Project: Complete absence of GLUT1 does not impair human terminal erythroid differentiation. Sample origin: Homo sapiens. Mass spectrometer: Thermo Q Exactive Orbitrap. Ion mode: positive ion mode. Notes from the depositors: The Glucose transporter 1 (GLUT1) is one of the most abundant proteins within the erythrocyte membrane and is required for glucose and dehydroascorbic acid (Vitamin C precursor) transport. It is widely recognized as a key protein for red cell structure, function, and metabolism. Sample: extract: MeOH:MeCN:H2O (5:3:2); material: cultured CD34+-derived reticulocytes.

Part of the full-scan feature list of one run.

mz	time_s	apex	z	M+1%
87.0924	62	4.6e4	-	-
233.1130	62	2.1e4	-	-
103.0758	62	2.1e4	-	-
107.0496	62	2.0e4	-	-
210.1124	62	1.3e4	-	-
229.9066	62	1.1e4	-	-
103.0394	62	9.5e3	-	-
172.0968	62	9.1e3	-	-
301.4738	62	8.9e3	-	-
85.0767	63	1.5e5	-	-
98.0718	63	5.7e4	-	-
279.6203	63	1.2e4	-	-
100.9325	63	1.1e4	-	-
151.0754	63	9.2e3	-	-
86.0846	63	9.2e3	-	-
113.0349	63	8.2e3	-	-
351.0406	63	7.9e4	1	12
179.0926	63	7.3e4	-	-
75.0561	63	6.5e4	-	-
118.0501	63	2.8e4	-	-
251.1058	63	2.2e4	-	-
584.0883	63	1.8e4	-	-
137.0822	63	1.6e4	-	-
119.0818	63	1.3e4	-	-
161.0961	63	1.1e4	-	-
154.0973	63	1.1e4	-	-
218.1385	64	1.9e5	1	11
87.0560	64	2.5e4	-	-
589.0439	64	1.9e4	-	-
162.0582	64	1.9e4	-	-
233.0917	64	1.7e4	-	-
192.0514	64	1.7e4	-	-
159.0062	64	1.3e4	-	-
141.0658	64	1.0e4	-	-
230.9640	64	9.8e3	-	-
156.0421	64	8.2e3	-	-
203.0813	64	4.6e4	-	-
111.0921	64	3.1e4	-	-
126.1028	64	2.9e4	-	-
109.0764	64	1.6e4	-	-
135.0681	64	1.4e4	-	-
170.0811	64	1.3e4	-	-
128.1184	64	1.2e4	-	-
82.0659	64	1.1e4	-	-
332.5613	64	9.2e3	-	-
269.2835	64	8.0e3	-	-
122.0604	65	8.2e3	-	-
86.0071	65	1.4e4	-	-
110.5222	65	1.1e4	-	-
116.0529	66	8.2e4	-	-
221.0919	66	6.0e4	-	-
84.0815	66	1.3e5	-	-
100.0636	66	5.9e4	-	-
75.0269	66	5.1e4	-	-
151.0965	66	3.8e4	-	-
85.0404	66	3.3e4	-	-
72.0691	66	3.2e4	-	-
175.0865	66	1.8e4	-	-
93.0372	66	1.5e4	-	-
262.1648	66	1.4e4	-	-
232.9800	66	1.2e4	-	-
87.0047	67	1.9e5	-	-
97.9693	68	3.1e4	-	-
162.0019	68	1.3e4	-	-
402.1301	68	1.2e4	-	-
210.1124	68	9.5e3	-	-
84.0564	69	6.5e4	-	-
122.0715	69	4.3e4	-	-
99.0142	69	4.0e4	-	-
138.0662	69	1.5e4	-	-
79.5203	69	1.2e4	-	-
331.2840	69	1.2e4	-	-
195.1013	69	1.2e4	-	-
120.0559	69	9.5e3	-	-
70.5152	69	8.5e3	-	-
269.2108	69	8.2e3	-	-
99.0558	69	1.5e5	-	-
96.0562	69	1.6e4	-	-
290.1342	69	1.4e4	-	-
115.0506	69	1.4e4	-	-
759.2211	69	8.8e3	-	-
81.0455	69	8.5e3	-	-
508.1886	69	8.4e3	-	-
95.0610	69	7.6e3	-	-
113.0907	70	7.1e3	-	-
87.5064	70	1.3e4	-	-
741.1943	71	1.7e4	-	-
103.0871	71	1.4e4	-	-
195.1014	71	1.1e4	-	-
200.0786	71	1.0e4	-	-
137.0597	72	7.7e3	-	-
149.0234	73	1.7e5	-	-
362.9848	73	4.5e4	-	-
141.9833	73	1.0e4	-	-
83.0395	73	1.2e4	-	-
118.0688	73	1.1e4	-	-
667.1755	73	1.1e4	-	-
197.0596	73	1.1e4	-	-
313.2733	73	9.4e3	-	-
481.9558	73	8.6e3	-	-
112.0636	73	7.7e3	-	-
184.9694	73	7.4e3	-	-
152.0473	73	7.3e3	-	-
322.9925	74	1.1e5	1	8
85.0655	74	7.9e4	-	-
126.9721	74	5.3e4	-	-
102.0135	74	3.5e4	-	-
99.0142	74	3.3e4	-	-
142.9667	74	1.6e4	-	-
125.0027	74	1.3e4	-	-
98.9562	74	1.2e4	-	-
363.0406	74	1.2e4	-	-
130.1228	74	1.2e4	-	-
195.0996	74	9.6e3	-	-
111.0097	74	8.0e3	-	-
117.0913	74	7.6e3	-	-
151.1481	74	7.3e3	-	-
88.9691	74	7.0e3	-	-
142.9593	75	1.4e4	-	-
578.9246	75	8.6e3	-	-
133.1013	75	9.2e3	-	-
159.1379	76	2.7e4	-	-
89.9405	76	1.6e4	-	-
131.1068	76	1.1e4	-	-
384.9668	76	1.1e4	-	-
165.0911	76	7.7e3	-	-
72.0287	76	1.4e4	-	-
141.0658	77	1.1e4	-	-
301.4738	77	9.1e3	-	-
280.9606	77	9.1e3	-	-
237.1121	77	7.5e3	-	-
88.0845	77	4.7e4	-	-
236.9384	77	1.9e4	-	-
169.1223	77	1.2e4	-	-
67.0551	77	1.2e4	-	-
122.0604	77	9.2e3	-	-
145.1223	77	7.5e3	-	-
71.0500	78	1.0e4	-	-
183.1018	78	8.8e3	-	-
128.0194	78	4.2e4	-	-
243.0263	78	4.1e4	-	-
199.1804	78	3.6e4	-	-
355.0695	78	2.7e4	-	-
157.1223	78	2.4e4	-	-
225.0428	78	1.2e4	-	-
121.9664	78	1.1e4	-	-
333.5694	78	1.1e4	-	-
472.0005	78	9.7e3	-	-
180.9897	78	9.1e3	-	-
668.1761	78	8.2e3	-	-
120.0558	78	7.5e3	-	-
159.9691	79	1.2e5	-	-
130.0080	79	8.7e4	-	-
297.0822	79	6.5e4	-	-
120.0238	79	5.7e4	1	15
341.0030	79	5.3e4	-	-
200.9722	79	4.6e4	-	-
106.9924	79	4.5e4	-	-
137.9869	79	3.2e4	-	-
176.0134	79	1.7e4	-	-
149.9665	79	1.6e4	-	-
128.1071	79	1.3e4	-	-
88.1128	79	1.1e4	-	-
197.1536	79	8.9e3	-	-
305.0695	79	8.6e3	-	-
103.0395	79	7.5e3	-	-
145.0352	79	1.3e4	-	-
298.0814	79	1.2e4	-	-
96.9615	79	1.1e4	-	-
139.9632	80	3.4e4	-	-
122.9844	80	1.1e4	-	-
163.9980	80	1.0e4	-	-
229.1797	80	9.9e3	-	-
239.2367	80	9.2e3	-	-
101.0966	80	1.6e5	-	-
82.0145	80	3.1e4	-	-
107.9508	80	1.3e4	-	-
91.0579	80	1.2e4	-	-
167.0705	80	1.2e4	-	-
241.2160	80	1.1e4	-	-
280.1622	80	1.1e4	-	-
128.9712	80	1.0e4	-	-
703.2137	80	1.0e4	-	-
116.9766	80	9.9e3	-	-
184.0969	80	8.8e3	-	-
313.2736	80	8.3e3	-	-
184.9695	80	8.1e3	-	-
186.1125	80	7.3e3	-	-
212.0556	80	7.3e3	-	-
110.0091	81	5.0e4	-	-
154.9668	81	4.7e4	-	-
225.0157	81	3.3e4	-	-
155.9744	81	2.2e4	-	-
165.9828	81	1.8e4	-	-
199.1692	81	1.1e4	-	-
593.1571	81	1.1e4	-	-
422.1588	81	1.1e4	-	-
464.1303	81	1.0e4	-	-
324.0812	81	9.1e3	-	-
79.0550	81	7.7e3	-	-
129.9792	81	7.5e3	-	-
247.1287	82	6.6e4	-	-
99.0141	82	2.8e4	-	-
378.1327	82	2.7e4	-	-
163.1148	82	2.0e4	-	-
299.0789	82	9.1e3	-	-
145.1043	82	1.3e4	-	-
108.5179	82	9.3e3	-	-
140.9855	83	8.0e3	-	-
82.5378	84	1.5e5	-	-
72.9380	84	3.6e4	-	-
99.0142	84	3.3e4	-	-
88.0238	84	4.2e4	-	-
124.0588	84	7.7e3	-	-
99.5317	85	2.0e4	-	-
132.0037	85	2.0e4	-	-
126.9556	85	1.1e4	-	-
269.2836	85	9.1e3	-	-
162.0761	85	8.2e3	-	-
116.9623	85	7.2e3	-	-
111.0096	85	7.2e3	-	-
143.0395	85	2.5e4	-	-
122.0195	85	2.2e4	-	-
100.0249	85	1.8e4	-	-
742.1950	85	1.4e4	-	-
389.1112	85	1.3e4	-	-
97.9919	85	8.3e3	-	-
148.9325	85	7.4e3	-	-
116.9665	86	4.7e4	-	-
429.0885	86	7.8e3	-	-
384.9666	86	7.2e3	-	-
148.9770	87	4.6e4	-	-
445.1196	87	3.3e4	-	-
137.9642	87	2.3e4	-	-
143.9968	87	1.8e4	-	-
148.0185	87	1.8e4	-	-
149.0598	87	1.6e4	-	-
217.9599	87	1.4e4	-	-
198.0008	87	1.3e4	-	-
151.1118	87	1.2e4	-	-
209.0920	87	1.1e4	-	-
152.0473	87	8.5e3	-	-
184.9693	87	8.2e3	-	-
192.0654	87	6.9e3	-	-
120.0811	87	2.5e5	-	-
79.0186	87	2.0e5	-	-
71.0300	87	6.7e4	-	-
382.1430	87	1.7e4	-	-
206.0667	87	1.1e4	-	-
269.2108	87	1.0e4	-	-
88.9691	87	9.4e3	-	-
280.9605	87	8.3e3	-	-
173.1172	87	7.3e3	-	-
110.5222	88	7.4e3	-	-
70.0135	89	1.6e5	-	-
99.0142	89	3.5e4	-	-
381.1518	89	7.1e4	-	-
84.9604	89	6.1e4	-	-
121.0844	89	2.8e4	-	-
140.9820	89	2.2e4	-	-
190.9928	89	1.6e4	-	-
87.5063	89	1.1e4	-	-
184.1445	89	8.8e3	-	-
611.1848	89	8.8e3	-	-
447.1165	89	8.3e3	-	-
74.0690	89	7.8e3	-	-
213.1485	89	7.7e3	-	-
111.1172	89	7.2e3	-	-
118.0655	89	6.7e3	-	-
162.9981	90	1.1e5	-	-
83.5366	90	2.7e4	-	-
208.9436	90	1.4e4	-	-
161.0028	90	1.3e4	-	-
207.9852	90	1.1e4	-	-
163.9980	90	9.0e3	-	-
149.9528	90	8.9e3	-	-
183.1379	90	8.3e3	-	-
157.9738	90	7.9e3	-	-
138.9860	90	2.9e4	-	-
167.0554	90	2.5e4	-	-
141.9791	90	2.4e4	-	-
554.1755	90	1.6e4	1	50
743.1937	90	9.4e3	-	-
83.0223	90	8.9e3	-	-
172.1695	90	8.8e3	-	-
91.0282	90	8.4e3	-	-
391.2838	91	1.4e5	1	31
125.9864	91	9.2e4	-	-
199.0753	91	7.2e4	-	-
149.1325	91	2.9e4	-	-
167.1430	91	2.0e4	-	-
399.3466	91	1.6e4	-	-
137.0961	91	1.5e4	-	-
595.1356	91	1.5e4	-	-
213.1847	91	7.8e3	-	-
215.9116	91	7.2e3	-	-
119.0818	91	7.0e3	-	-
130.9665	91	1.4e5	-	-
112.0873	91	1.2e5	-	-
275.1063	91	6.5e4	-	-
121.9718	91	3.2e4	-	-
463.1301	91	2.4e4	-	-
536.1650	91	2.0e4	-	-
227.2004	91	1.5e4	-	-
628.1940	91	1.5e4	-	-
702.2126	91	1.4e4	1	64
157.0862	91	1.0e4	-	-
164.9950	91	8.9e3	-	-
142.1106	92	3.1e4	-	-
83.0499	92	8.2e3	-	-
429.0882	92	8.1e3	-	-
137.0822	92	7.7e3	-	-
230.9640	92	7.4e3	-	-
167.9771	92	4.4e4	-	-
177.0644	92	7.6e3	-	-
171.9929	93	2.6e4	-	-
156.0421	93	1.6e4	-	-
195.1018	93	1.1e4	-	-
148.9325	93	8.7e3	-	-
90.9773	93	8.1e3	-	-
186.1852	93	7.7e3	-	-
402.1301	93	2.8e4	-	-
127.1119	93	2.4e4	-	-
150.0141	93	1.4e4	-	-
148.0603	94	8.2e3	-	-
205.0859	94	1.4e4	-	-
280.9606	94	9.4e3	-	-
134.0448	94	8.2e3	-	-
222.1123	95	2.2e5	-	-
150.0267	95	1.6e4	-	-
213.9225	95	1.2e4	-	-
71.5304	95	1.2e4	-	-
537.1659	95	9.8e3	-	-
578.9245	95	9.8e3	-	-
183.1018	95	9.3e3	-	-
285.9169	95	8.8e3	-	-
137.0596	95	7.8e3	-	-
279.0907	95	2.1e4	-	-
243.1700	95	9.8e3	-	-
91.0282	95	7.8e3	-	-
109.0227	95	7.6e3	-	-
124.0588	95	7.2e3	-	-
99.0141	96	3.2e4	-	-
119.0857	96	8.3e3	-	-
112.9562	97	2.1e4	-	-
138.0662	97	8.3e3	-	-
146.9612	97	7.6e3	-	-
273.0907	97	4.6e4	-	-
223.1156	97	2.8e4	-	-
606.9194	97	2.4e4	-	-
164.9205	97	1.9e4	-	-
182.1175	97	1.5e4	-	-
333.5693	97	1.3e4	-	-
96.0562	97	9.8e3	-	-
266.9663	97	9.7e3	-	-
520.1390	97	8.8e3	-	-
85.0516	97	7.9e3	-	-
117.9800	97	7.5e3	-	-
88.9691	97	7.1e3	-	-
629.1944	97	6.9e3	-	-
128.9509	98	1.7e5	-	-
224.1280	98	1.7e5	1	13
186.9562	98	1.0e5	-	-
308.0909	98	1.0e5	1	12
69.0456	98	3.6e4	-	-
176.9718	98	3.1e4	-	-
135.9454	98	2.4e4	-	-
276.1098	98	1.7e4	-	-
299.0614	98	1.5e4	-	-
88.1128	98	1.4e4	-	-
200.2008	98	1.4e4	-	-
758.2209	98	1.4e4	1	66
217.0658	98	1.1e4	-	-
192.0324	98	9.9e3	-	-
159.9618	98	9.9e3	-	-
163.9649	98	9.7e3	-	-
144.9568	98	9.0e3	-	-
596.1363	98	7.5e3	-	-
322.0765	98	2.3e5	-	-
344.0585	98	5.0e4	-	-
304.0660	98	3.9e4	-	-
255.2316	98	3.0e4	-	-
163.9402	98	2.9e4	-	-
156.9660	98	2.4e4	-	-
283.2628	98	2.0e4	-	-
145.9297	98	1.3e4	-	-
142.9386	98	1.3e4	-	-
128.1071	98	9.3e3	-	-
71.0500	98	9.1e3	-	-
102.1282	99	5.2e4	-	-
234.0971	99	2.5e4	-	-
238.1072	99	2.3e4	-	-
117.9351	99	2.1e4	-	-
289.9658	99	2.0e4	-	-
166.1226	99	1.8e4	-	-
293.1744	99	1.7e4	-	-
610.1836	99	1.5e4	-	-
140.1070	99	1.4e4	-	-
139.0502	99	1.2e4	-	-
86.5063	99	1.1e4	-	-
